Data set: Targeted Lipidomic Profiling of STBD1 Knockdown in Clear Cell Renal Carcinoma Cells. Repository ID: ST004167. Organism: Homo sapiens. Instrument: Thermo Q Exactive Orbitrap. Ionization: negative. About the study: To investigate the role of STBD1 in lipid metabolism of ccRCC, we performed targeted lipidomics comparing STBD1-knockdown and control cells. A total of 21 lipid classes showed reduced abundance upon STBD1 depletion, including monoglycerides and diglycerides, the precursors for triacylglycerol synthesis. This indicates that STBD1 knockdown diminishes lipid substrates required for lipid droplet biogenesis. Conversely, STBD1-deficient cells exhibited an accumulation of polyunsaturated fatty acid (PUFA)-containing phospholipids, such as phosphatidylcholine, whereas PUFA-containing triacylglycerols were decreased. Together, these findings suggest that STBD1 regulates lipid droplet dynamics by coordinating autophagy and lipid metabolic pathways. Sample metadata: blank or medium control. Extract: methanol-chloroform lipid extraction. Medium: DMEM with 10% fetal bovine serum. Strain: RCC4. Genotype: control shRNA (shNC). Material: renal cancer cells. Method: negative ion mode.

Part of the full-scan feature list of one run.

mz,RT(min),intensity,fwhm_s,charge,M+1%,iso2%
953.5371,7.67,6.2e4,10,1,41,-
892.5324,7.67,5.3e4,15,1,62,-
547.5077,7.67,5.1e4,7,-,-,-
815.5065,7.67,4.3e4,26,1,65,-
1021.5240,7.67,3.1e4,10,-,-,-
1089.5116,7.67,2.7e4,8,-,-,-
883.4937,7.67,2.5e4,15,1,55,-
402.8849,7.67,1.4e4,15,-,-,-
643.8513,7.67,1.3e4,10,-,-,-
814.5169,7.67,1.2e4,7,-,-,-
1382.8161,7.69,1.1e5,6,1,66,21
1450.8028,7.69,2.4e4,6,-,-,-
243.1964,7.69,1.9e4,60,-,-,-
768.6224,7.69,1.7e4,8,-,-,-
231.9172,7.69,1.5e4,24,-,-,-
260.8738,7.69,1.4e4,85,-,-,-
232.9143,7.69,1.3e4,13,-,-,-
313.2023,7.69,1.2e4,11,-,-,-
283.1553,7.69,1.0e4,15,-,-,-
718.5473,7.72,9.2e4,6,1,37,-
897.5501,7.72,9.1e4,8,1,47,-
708.5189,7.72,7.4e4,10,-,-,-
808.5130,7.72,6.1e4,8,1,80,-
771.5182,7.72,6.0e4,10,-,-,-
822.5376,7.72,5.5e4,24,-,-,-
1109.6941,7.72,4.6e4,7,1,80,-
1191.7686,7.72,3.1e4,11,1,67,-
239.9491,7.72,3.1e4,31,-,-,-
568.8399,7.72,2.1e4,10,-,-,-
919.5518,7.72,1.8e4,8,-,-,-
325.8624,7.72,1.8e4,132,-,-,-
1206.7553,7.72,1.7e4,11,-,-,-
759.5656,7.72,1.7e4,8,-,-,-
393.8939,7.72,1.7e4,21,-,-,-
763.5628,7.72,1.2e4,6,-,-,-
843.5098,7.75,9.5e4,8,-,-,-
911.4975,7.75,4.8e4,8,1,42,-
910.5119,7.75,3.1e4,21,-,-,-
986.5350,7.75,2.3e4,8,-,-,-
868.5329,7.75,2.3e4,16,-,-,-
